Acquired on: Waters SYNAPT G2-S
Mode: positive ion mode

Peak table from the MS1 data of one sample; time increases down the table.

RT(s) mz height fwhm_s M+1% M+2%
555 606.3920 4.1e4 18 - -
555 773.4894 3.4e4 18 74 -
555 749.4980 2.9e4 21 - -
555 676.9601 1.6e4 26 76 -
555 662.4521 1.4e4 30 - -
555 706.4781 1.3e4 25 - -
555 687.4253 1.1e4 18 70 -
559 595.3791 8.4e5 18 30 -
559 639.4047 3.6e5 14 33 7
559 552.3563 3.1e5 18 - -
559 463.3009 2.2e5 13 - -
559 655.3787 1.1e5 14 - -
559 634.4494 7.9e4 14 - -
559 657.4245 4.0e4 18 29 -
559 752.4833 2.3e4 18 - -
559 665.4127 1.1e4 48 52 -
559 133.0862 6.8e3 74 - -
559 570.3533 5.3e3 21 - -
559 177.1121 4.1e3 69 - -
564 635.4116 3.6e4 18 - -
564 708.4573 3.2e4 14 - -
564 730.4706 2.3e4 23 43 -
564 803.5147 1.2e4 14 - -
564 621.3873 9.7e3 21 - -
564 727.9902 8.9e3 25 - -
564 716.9455 8.3e3 25 - -
564 825.5249 7.8e3 42 - -
564 830.5263 7.1e3 42 - -
564 643.8986 6.1e3 21 - -
568 653.4189 4.3e4 21 - -
568 697.4457 3.2e4 13 49 -
568 686.4439 3.0e4 21 36 -
568 759.4926 1.6e4 14 54 -
568 713.4234 1.1e4 21 - -
568 694.4313 1.1e4 34 59 -
568 785.4951 1.1e4 21 - -
568 695.4254 1.0e4 60 - -
568 782.4996 7.5e3 26 - -
568 689.4279 6.5e3 39 - -
568 742.4724 6.4e3 30 - -
568 670.4206 5.6e3 43 - -
568 788.4957 5.4e3 42 - -
568 832.5219 5.1e3 39 - -
568 833.5203 5.1e3 30 58 -
568 693.4397 5.0e3 34 - -
568 647.4007 4.8e3 25 - -
568 675.4303 4.0e3 25 - -
573 524.3691 5.4e6 16 31 -
573 546.3506 8.7e5 16 25 -
573 562.3247 1.5e5 13 - -
573 184.0731 4.3e4 13 - -
573 104.1073 3.7e4 21 - -
573 395.3658 2.0e4 21 33 -
573 789.4909 8.3e3 47 - -
573 814.5117 6.5e3 30 - -
573 649.4152 3.3e3 51 - -
577 482.3220 3.6e4 18 - -
577 504.3049 1.8e4 18 - -
577 642.4169 1.5e4 25 - -
577 737.4758 1.4e4 21 - -
577 723.4519 1.2e4 25 50 -
577 810.5178 8.9e3 39 - -
577 764.4780 8.4e3 35 67 -
577 790.4879 8.2e3 18 - -
577 739.4570 7.6e3 68 - -
577 650.4083 7.4e3 47 - -
577 783.4820 6.9e3 48 - -
577 828.5293 6.8e3 54 - -
577 751.4773 6.7e3 39 - -
577 704.4419 6.6e3 80 - -
577 840.5280 6.4e3 71 - -
577 834.5261 5.9e3 47 - -
577 827.5116 5.7e3 46 - -
577 692.4321 5.7e3 30 - -
577 835.5212 5.6e3 54 - -
577 768.2770 4.6e3 30 - -
577 805.4992 4.6e3 93 - -
577 767.9772 4.4e3 64 - -
577 745.9699 4.3e3 21 - -
577 794.5182 4.2e3 30 - -
577 765.5034 4.0e3 64 - -
577 776.2858 3.8e3 46 - -
577 718.7845 3.8e3 39 - -
577 732.2657 3.4e3 21 - -
577 805.5233 3.1e3 30 - -
580 672.4180 2.2e4 16 57 37
580 693.4496 1.6e4 12 - -
580 715.4624 1.4e4 18 - -
580 745.4695 1.2e4 25 58 -
580 679.4252 1.1e4 25 - -
580 759.4785 1.1e4 16 - -
580 788.5100 1.0e4 21 - -
580 712.4434 9.7e3 26 54 67
580 797.4933 9.3e3 21 - -
580 720.4514 9.2e3 30 - -
580 680.4201 8.8e3 30 - -
580 701.4412 8.7e3 17 77 -
580 779.4867 8.1e3 54 49 -
580 697.4317 7.5e3 17 - -
580 748.4712 7.5e3 39 - -
580 705.4421 7.2e3 26 - -
580 769.4907 7.2e3 26 - -
580 685.4255 6.9e3 55 - -
580 690.4295 6.9e3 17 - -
580 793.4950 6.8e3 88 - -
580 698.4311 6.8e3 21 - -
580 776.4866 6.6e3 80 76 106
580 799.5016 6.3e3 59 - -
580 763.4772 6.2e3 25 - -
580 800.5058 6.1e3 75 - -
580 699.4344 6.1e3 30 - -
580 707.4326 6.0e3 50 - -
580 719.4445 6.0e3 55 - -
580 708.4422 6.0e3 21 - -
580 703.4381 5.9e3 30 - -
580 836.5267 5.7e3 30 - -
580 691.4287 5.5e3 39 - -
580 654.4056 5.3e3 30 - -
580 724.4399 5.2e3 35 - -
580 802.4982 5.1e3 71 82 -
580 847.5313 5.1e3 54 - -
580 794.4871 5.1e3 33 - -
580 752.9707 5.0e3 51 - -
580 744.4554 5.0e3 42 - -
580 682.4240 4.7e3 43 - -
580 780.4840 4.6e3 39 - -
580 728.4504 4.4e3 69 - -
580 741.9665 4.3e3 54 - -
580 656.4172 4.2e3 39 - -
580 744.6567 4.0e3 47 - -
580 709.6345 3.9e3 26 - -
580 746.8725 3.8e3 37 - -
580 788.4820 3.6e3 80 - -
580 797.0014 3.5e3 39 - -
580 843.5241 3.4e3 47 - -
580 801.4954 3.3e3 26 - -
580 681.4388 3.3e3 33 - -
585 311.2547 4.1e4 17 - -
585 726.4591 1.0e4 42 - -
585 753.4731 1.0e4 68 46 87
585 733.4597 9.4e3 30 - -
585 774.4838 8.8e3 21 - -
585 749.4695 8.7e3 59 - -
585 721.4499 8.6e3 37 - -
585 758.4724 8.3e3 44 - -
585 743.4693 7.7e3 77 - -
585 736.4566 7.6e3 30 - -
585 757.4753 7.6e3 34 - -
585 782.4881 7.5e3 102 - -
585 826.5210 7.4e3 73 - -
585 784.4936 7.3e3 42 - -
585 766.4948 7.0e3 30 - -
585 756.4642 6.7e3 25 60 -
585 711.4442 6.3e3 119 - -
585 807.5140 6.2e3 66 - -
585 841.5197 6.1e3 72 - -
585 762.4800 6.1e3 68 - -
585 170.0963 6.0e3 188 - -
585 715.4431 5.8e3 89 - -
585 730.9565 5.8e3 25 - -
585 837.5211 5.7e3 55 78 -
585 817.5286 5.6e3 59 - -
585 687.4347 5.6e3 17 - -
585 806.5032 5.6e3 35 75 99
585 795.5100 5.5e3 80 64 -
585 744.4825 5.5e3 33 - -
585 711.4583 5.2e3 60 - -
585 725.4635 5.2e3 113 - -
585 771.4731 5.1e3 46 59 -
585 664.4189 5.1e3 48 - -
585 755.4837 4.9e3 39 - -
585 657.4114 4.9e3 47 - -
585 787.5065 4.6e3 60 - -
585 849.5308 4.6e3 30 - -
585 753.6640 4.0e3 64 - -
585 743.8681 3.6e3 55 - -
585 842.5339 3.4e3 71 - -
585 734.9666 3.0e3 33 - -
585 785.9897 2.8e3 47 - -
589 722.4626 1.1e4 21 - -
589 761.4888 6.5e3 12 - -
589 751.2884 5.6e3 75 - -
589 791.4952 5.4e3 72 - -
589 809.5151 5.3e3 34 - -
589 844.5263 5.2e3 59 - -
589 813.5170 5.0e3 77 73 -
589 741.4552 5.0e3 173 - -
589 748.4814 4.3e3 38 - -
589 710.4566 4.2e3 21 - -
589 801.5219 3.7e3 30 - -
589 739.4835 3.4e3 77 - -
589 803.0110 3.0e3 30 - -
594 538.3846 2.5e4 22 - -
598 675.4167 4.7e3 107 - -
598 764.4919 3.9e3 34 - -
598 752.6759 2.8e3 54 - -
603 308.2938 8.0e5 21 - -
603 823.5093 4.0e3 38 - -
603 829.5112 3.9e3 63 - -
603 833.5344 3.0e3 38 - -
